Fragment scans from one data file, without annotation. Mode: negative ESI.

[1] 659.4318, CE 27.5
59.0138 999
61.9883 100
78.9589 41

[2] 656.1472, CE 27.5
133.0296 34
284.0327 123
285.0404 999
286.0443 78
593.1510 644
594.1541 99

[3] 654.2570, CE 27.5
61.9883 999
78.9591 31

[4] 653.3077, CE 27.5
61.9883 999

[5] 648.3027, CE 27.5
61.9883 999

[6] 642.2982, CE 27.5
61.9883 999
197.1179 33
233.1161 34

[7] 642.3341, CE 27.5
61.9883 999

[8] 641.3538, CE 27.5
61.9884 66
183.1391 70
211.1339 999
212.1371 46
253.0930 40
447.2238 54

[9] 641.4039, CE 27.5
59.0138 47
61.9885 38
111.0818 228
151.1129 45
169.1232 67
197.1184 678
211.1339 151
219.1003 509
233.1158 195
263.2010 32
291.1967 135
309.2074 999
310.2110 80
331.1889 266
375.1785 31
641.4084 118

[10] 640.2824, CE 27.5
59.0139 34
61.9883 999
211.1339 73

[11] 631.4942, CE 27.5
78.9590 36
277.2172 999
278.2204 72

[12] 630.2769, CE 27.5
59.0138 101
61.9883 754
71.0138 41
319.2277 999
320.2321 82

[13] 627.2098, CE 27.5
438.1311 13
451.1390 17
452.1496 35
481.1494 82
493.1536 14
495.1677 158
496.1704 31
508.1843 21
509.1869 17
535.1608 21
536.1682 28
540.1686 34
551.1938 412
552.1972 83
555.1888 13
572.1550 28
586.1696 19
595.1823 95
596.1862 16
627.2089 999

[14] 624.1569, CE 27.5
59.0138 41
61.9883 999
183.1388 35

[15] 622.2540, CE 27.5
59.0138 39
89.0245 47
120.0126 999
149.0457 38
622.2565 61

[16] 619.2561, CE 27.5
415.1557 36
416.1644 122
430.1814 33
459.1825 999
460.1858 148
473.1982 168
474.2039 56
518.1958 455
519.1977 64
532.2116 79
533.2191 947
534.2220 139
587.2291 66
619.2559 739

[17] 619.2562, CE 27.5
61.9883 42
415.1559 31
416.1635 110
459.1824 999
460.1852 124
473.1984 152
474.2034 61
503.1699 36
518.1957 447
519.2000 49
532.2112 82
533.2191 848
534.2244 118
587.2290 58
619.2558 757

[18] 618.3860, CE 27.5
61.9883 999
78.9592 57
152.9957 44

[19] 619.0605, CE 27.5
99.9258 82
116.9286 999
117.9288 51

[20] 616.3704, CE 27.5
61.9883 999
78.9591 46
255.2332 43
553.3753 58

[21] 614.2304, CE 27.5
61.9883 999

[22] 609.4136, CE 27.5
95.0503 299
195.1389 97
223.1339 68
246.1233 115
271.0255 37
275.2011 46
278.1136 700
279.1172 36
293.2124 999
294.2156 72
300.0279 46
315.1940 283
609.4132 104

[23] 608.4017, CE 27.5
61.9883 999

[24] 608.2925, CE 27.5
61.9883 999

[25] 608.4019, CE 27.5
61.9883 999

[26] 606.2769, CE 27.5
61.9883 999

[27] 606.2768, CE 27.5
61.9883 999

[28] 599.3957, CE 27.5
59.0138 503
61.9883 816
71.0137 320
76.9717 322
109.9452 355
171.1018 365
202.0751 378
209.1180 999
289.1815 658
307.1929 626
313.8898 339
336.1453 414
358.8325 350
363.2108 365
469.7232 492
474.7792 362
487.5851 468
597.0214 357

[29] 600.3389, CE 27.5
61.9883 999
135.0452 68
277.2167 42

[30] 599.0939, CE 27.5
78.9590 50
96.9601 999
189.0554 35
217.0504 35
339.0717 183
501.1249 87

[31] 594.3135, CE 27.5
61.9883 999

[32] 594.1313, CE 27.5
61.9883 999
307.0822 120
469.1347 62

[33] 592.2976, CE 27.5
61.9883 999

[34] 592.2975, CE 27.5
61.9883 999

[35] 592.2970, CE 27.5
61.9883 999

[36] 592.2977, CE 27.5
61.9883 999

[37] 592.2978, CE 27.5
61.9883 999

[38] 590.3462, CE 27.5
59.0138 311
78.9591 59
279.2327 999
280.2361 72
516.3095 238

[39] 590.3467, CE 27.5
59.0138 641
61.9882 35
78.9591 230
152.9964 95
236.0683 69
279.2330 999
280.2366 71
516.3099 639
517.3104 85
590.3474 64

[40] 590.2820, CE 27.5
61.9883 999

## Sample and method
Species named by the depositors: Pterocarpus macrocarpus
MS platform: Q Exactive
Dataset: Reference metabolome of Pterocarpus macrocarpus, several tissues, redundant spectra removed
